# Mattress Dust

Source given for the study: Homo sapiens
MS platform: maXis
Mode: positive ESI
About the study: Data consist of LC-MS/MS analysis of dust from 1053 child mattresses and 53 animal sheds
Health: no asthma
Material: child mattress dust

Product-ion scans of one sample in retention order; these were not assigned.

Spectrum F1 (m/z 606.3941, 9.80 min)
133.086 = 3 / 144.076 = 3 / 166.090 = 3 / 177.110 = 2 / 188.103 = 1
221.137 = 3 / 331.177 = 2 / 333.187 = 2 / 334.190 = 1 / 375.197 = 2
377.214 = 1 / 421.238 = 2 / 485.346 = 2 / 603.372 = 2 / 603.444 = 62
604.447 = 58 / 606.395 = 100

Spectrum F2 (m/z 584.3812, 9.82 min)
133.085 = 3 / 144.077 = 5 / 166.091 = 2 / 177.111 = 2 / 178.113 = 1
188.104 = 2 / 283.262 = 5 / 333.185 = 1 / 375.199 = 1 / 377.219 = 2
421.239 = 2 / 499.268 = 1 / 584.380 = 100

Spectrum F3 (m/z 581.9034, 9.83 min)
133.088 = 71 / 144.074 = 47 / 166.089 = 61 / 177.112 = 32 / 188.100 = 25
210.115 = 19 / 221.135 = 47 / 283.263 = 100 / 289.163 = 23 / 333.188 = 35
375.192 = 19 / 377.211 = 53 / 385.247 = 24 / 419.223 = 17 / 421.237 = 32
485.345 = 20 / 499.264 = 22 / 555.422 = 18 / 569.315 = 28

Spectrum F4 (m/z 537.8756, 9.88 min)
133.085 = 96 / 144.078 = 77 / 177.113 = 100 / 188.104 = 39 / 221.141 = 24
283.267 = 42 / 289.158 = 29 / 333.192 = 33 / 377.215 = 54 / 421.231 = 42
455.332 = 27 / 525.287 = 31 / 529.365 = 28 / 535.276 = 29

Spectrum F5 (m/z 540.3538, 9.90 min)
133.084 = 7 / 144.076 = 6 / 177.109 = 5 / 188.103 = 5 / 333.188 = 6
377.213 = 4 / 525.284 = 5 / 540.352 = 100

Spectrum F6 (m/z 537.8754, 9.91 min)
133.083 = 39 / 144.076 = 37 / 166.088 = 38 / 177.110 = 63 / 525.284 = 29
535.266 = 100 / 536.265 = 88

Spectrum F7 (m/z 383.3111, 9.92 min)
338.374 = 11 / 368.384 = 9 / 383.310 = 100

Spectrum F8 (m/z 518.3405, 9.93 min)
133.088 = 4 / 144.076 = 8 / 166.087 = 4 / 333.188 = 5 / 377.208 = 4
441.352 = 23 / 515.390 = 100 / 516.395 = 66 / 518.340 = 88

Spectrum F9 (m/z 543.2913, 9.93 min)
142.941 = 6 / 423.343 = 5 / 540.353 = 10 / 540.864 = 10 / 541.361 = 6
543.291 = 100

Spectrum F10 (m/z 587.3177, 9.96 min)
467.365 = 8 / 585.375 = 3 / 587.319 = 100

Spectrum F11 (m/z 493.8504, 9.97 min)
133.087 = 98 / 377.214 = 100

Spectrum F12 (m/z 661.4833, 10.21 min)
641.740 = 4 / 661.484 = 100

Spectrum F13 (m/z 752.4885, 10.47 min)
133.085 = 4 / 144.078 = 5 / 166.089 = 5 / 177.112 = 5 / 188.100 = 4
221.141 = 4 / 232.129 = 5 / 333.187 = 3 / 752.487 = 100

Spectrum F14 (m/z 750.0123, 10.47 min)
133.084 = 100 / 144.075 = 79 / 166.087 = 64 / 177.112 = 88 / 188.102 = 62
232.132 = 59 / 377.219 = 53 / 421.236 = 55

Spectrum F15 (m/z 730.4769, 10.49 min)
133.085 = 4 / 144.077 = 7 / 166.089 = 3 / 177.111 = 7 / 188.101 = 2
210.117 = 3 / 232.131 = 3 / 377.214 = 6 / 730.476 = 100

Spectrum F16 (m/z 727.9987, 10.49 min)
133.087 = 100 / 144.075 = 94 / 166.087 = 50 / 177.110 = 78 / 178.113 = 32
210.114 = 35 / 377.216 = 54 / 441.309 = 35 / 485.340 = 30 / 557.386 = 44
569.315 = 38 / 701.399 = 31

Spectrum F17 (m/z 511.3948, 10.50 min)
511.396 = 100

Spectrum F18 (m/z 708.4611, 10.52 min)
117.093 = 2 / 133.085 = 6 / 144.076 = 4 / 166.088 = 6 / 177.111 = 6
188.103 = 5 / 210.122 = 2 / 221.131 = 2 / 333.187 = 2 / 334.186 = 3
377.205 = 2 / 657.367 = 2 / 701.392 = 3 / 708.462 = 100

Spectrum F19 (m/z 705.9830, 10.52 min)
133.087 = 100 / 144.075 = 93 / 166.089 = 86 / 175.095 = 23 / 177.111 = 86
188.100 = 52 / 210.109 = 33 / 221.138 = 57 / 287.141 = 27 / 289.154 = 24
333.189 = 26 / 336.760 = 31 / 377.214 = 41 / 419.216 = 23 / 421.243 = 53
557.407 = 23 / 701.386 = 27 / 705.991 = 40

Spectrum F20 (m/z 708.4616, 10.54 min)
133.086 = 7 / 144.077 = 3 / 166.088 = 3 / 177.110 = 4 / 188.104 = 3
331.176 = 3 / 421.240 = 4 / 708.463 = 100

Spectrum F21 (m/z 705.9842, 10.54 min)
133.086 = 74 / 144.077 = 32 / 166.090 = 66 / 177.112 = 100 / 188.104 = 45
210.115 = 51 / 221.137 = 43 / 336.251 = 23 / 377.218 = 44

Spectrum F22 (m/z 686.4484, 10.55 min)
133.085 = 3 / 134.090 = 2 / 144.079 = 3 / 166.091 = 4 / 177.109 = 4
188.101 = 2 / 210.117 = 2 / 232.135 = 2 / 333.186 = 4 / 377.211 = 2
421.246 = 2 / 595.325 = 2 / 613.353 = 1 / 686.449 = 100

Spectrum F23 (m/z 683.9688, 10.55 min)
133.085 = 100 / 134.086 = 16 / 144.074 = 77 / 166.088 = 62 / 177.111 = 81
178.119 = 27 / 188.103 = 44 / 210.115 = 29 / 221.137 = 30 / 232.128 = 28
333.185 = 21 / 336.760 = 15 / 377.212 = 71 / 419.226 = 18 / 421.237 = 32
443.301 = 17 / 465.255 = 17 / 471.326 = 15 / 529.373 = 19 / 657.361 = 16

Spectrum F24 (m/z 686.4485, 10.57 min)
133.085 = 3 / 144.076 = 3 / 166.088 = 2 / 177.113 = 4 / 188.101 = 2
221.135 = 2 / 232.130 = 2 / 333.184 = 2 / 375.206 = 2 / 377.214 = 3
421.241 = 3 / 463.239 = 2 / 465.264 = 2 / 686.448 = 100

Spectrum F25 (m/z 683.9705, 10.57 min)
131.068 = 23 / 133.085 = 85 / 144.075 = 54 / 166.088 = 58 / 177.110 = 100
188.102 = 77 / 210.112 = 23 / 221.135 = 28 / 333.185 = 30 / 358.265 = 27
375.197 = 22 / 377.214 = 80 / 421.244 = 42 / 441.324 = 24 / 557.411 = 20
657.363 = 28

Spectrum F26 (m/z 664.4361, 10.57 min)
133.086 = 4 / 144.075 = 3 / 166.090 = 4 / 177.111 = 5 / 188.101 = 4
221.140 = 3 / 232.130 = 2 / 333.188 = 3 / 377.211 = 2 / 421.241 = 4
455.339 = 2 / 569.319 = 2 / 613.332 = 2 / 664.435 = 100

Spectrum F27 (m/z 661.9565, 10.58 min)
133.085 = 57 / 144.075 = 100 / 146.090 = 16 / 166.088 = 73 / 177.112 = 64
188.100 = 34 / 210.115 = 24 / 221.138 = 27 / 232.130 = 23 / 289.161 = 23
333.183 = 16 / 334.193 = 17 / 377.212 = 38 / 421.236 = 19 / 455.324 = 15
659.365 = 17

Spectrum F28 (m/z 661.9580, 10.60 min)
102.066 = 14 / 122.064 = 15 / 133.086 = 59 / 144.076 = 100 / 166.090 = 54
177.110 = 86 / 188.101 = 39 / 221.137 = 31 / 232.127 = 14 / 265.155 = 16
333.187 = 26 / 377.217 = 34 / 379.225 = 16 / 421.242 = 25 / 427.295 = 16
529.362 = 14 / 595.329 = 14 / 613.337 = 18 / 657.371 = 15

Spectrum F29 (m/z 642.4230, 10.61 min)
131.068 = 2 / 133.087 = 5 / 144.076 = 4 / 166.087 = 3 / 177.112 = 3
188.100 = 4 / 210.115 = 2 / 221.135 = 2 / 333.185 = 2 / 377.211 = 3
421.245 = 3 / 642.423 = 100

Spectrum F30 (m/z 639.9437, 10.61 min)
111.117 = 17 / 122.061 = 20 / 131.073 = 15 / 133.085 = 100 / 144.076 = 93
166.088 = 53 / 177.111 = 86 / 188.101 = 28 / 221.137 = 22 / 309.187 = 18
331.169 = 16 / 333.184 = 40 / 377.214 = 68 / 378.212 = 16 / 421.240 = 27
427.298 = 15 / 455.341 = 18 / 469.345 = 20 / 471.328 = 16 / 499.361 = 20
529.370 = 15 / 573.388 = 17 / 613.336 = 20

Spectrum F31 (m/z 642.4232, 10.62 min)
133.086 = 4 / 144.077 = 2 / 166.089 = 3 / 177.113 = 4 / 188.102 = 1
210.114 = 1 / 333.189 = 2 / 375.199 = 1 / 377.212 = 2 / 421.237 = 1
471.329 = 1 / 507.287 = 1 / 569.302 = 1 / 642.423 = 100

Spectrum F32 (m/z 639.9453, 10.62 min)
117.089 = 18 / 133.086 = 83 / 144.076 = 100 / 166.090 = 61 / 177.112 = 100
178.120 = 26 / 188.104 = 53 / 210.118 = 16 / 221.137 = 42 / 232.125 = 22
243.113 = 17 / 265.166 = 19 / 309.188 = 17 / 333.188 = 48 / 349.179 = 16
375.196 = 19 / 377.215 = 48 / 378.219 = 25 / 421.235 = 52 / 455.334 = 18
457.307 = 21 / 465.271 = 20 / 601.431 = 21 / 613.331 = 20

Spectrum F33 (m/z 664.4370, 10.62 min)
133.086 = 6 / 144.073 = 5 / 221.136 = 6 / 664.436 = 100

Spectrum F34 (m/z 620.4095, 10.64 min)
117.091 = 1 / 133.086 = 4 / 144.076 = 3 / 166.087 = 3 / 177.112 = 4
178.117 = 1 / 188.102 = 1 / 289.166 = 1 / 333.185 = 1 / 377.213 = 2
419.226 = 1 / 421.240 = 2 / 422.239 = 1 / 441.300 = 1 / 465.272 = 1
485.355 = 1 / 513.366 = 1 / 525.281 = 1 / 569.308 = 1 / 613.351 = 1
620.409 = 100

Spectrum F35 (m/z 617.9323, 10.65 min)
117.092 = 17 / 133.085 = 100 / 144.076 = 58 / 155.179 = 20 / 166.089 = 54
175.092 = 17 / 177.111 = 55 / 188.101 = 60 / 199.092 = 18 / 210.114 = 28
221.137 = 41 / 232.123 = 20 / 333.189 = 36 / 377.213 = 51 / 421.237 = 25
441.312 = 20 / 529.361 = 17 / 613.327 = 25 / 615.439 = 59

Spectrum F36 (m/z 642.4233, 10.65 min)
133.085 = 4 / 144.078 = 5 / 177.108 = 2 / 188.103 = 3 / 221.142 = 3
333.183 = 2 / 377.216 = 2 / 421.236 = 3 / 613.328 = 2 / 614.355 = 2
642.424 = 100

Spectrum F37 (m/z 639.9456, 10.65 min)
133.084 = 100 / 144.075 = 82 / 188.101 = 52 / 221.137 = 51 / 265.160 = 30
333.190 = 44 / 377.216 = 28 / 463.249 = 28 / 465.254 = 28 / 543.383 = 29

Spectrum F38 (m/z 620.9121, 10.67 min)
144.077 = 3 / 166.088 = 3 / 177.111 = 5 / 188.104 = 2 / 221.132 = 3
421.242 = 2 / 569.306 = 2 / 620.912 = 100

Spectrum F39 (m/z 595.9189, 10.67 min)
133.085 = 95 / 144.075 = 77 / 146.090 = 26 / 166.089 = 69 / 177.111 = 100
178.118 = 14 / 188.101 = 26 / 221.134 = 32 / 289.161 = 14 / 333.181 = 17
347.184 = 22 / 377.214 = 25 / 393.207 = 20 / 419.226 = 22 / 421.247 = 39
422.238 = 14 / 569.309 = 21 / 573.390 = 17

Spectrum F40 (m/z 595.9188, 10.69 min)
133.085 = 100 / 134.089 = 15 / 144.075 = 59 / 146.094 = 11 / 166.091 = 36
177.112 = 78 / 188.106 = 18 / 210.116 = 21 / 221.134 = 31 / 232.130 = 18
243.117 = 14 / 265.164 = 13 / 289.160 = 12 / 331.163 = 14 / 333.184 = 29
375.198 = 17 / 377.216 = 28 / 421.243 = 23 / 429.294 = 11 / 455.325 = 11
525.290 = 14 / 529.379 = 14 / 569.320 = 20
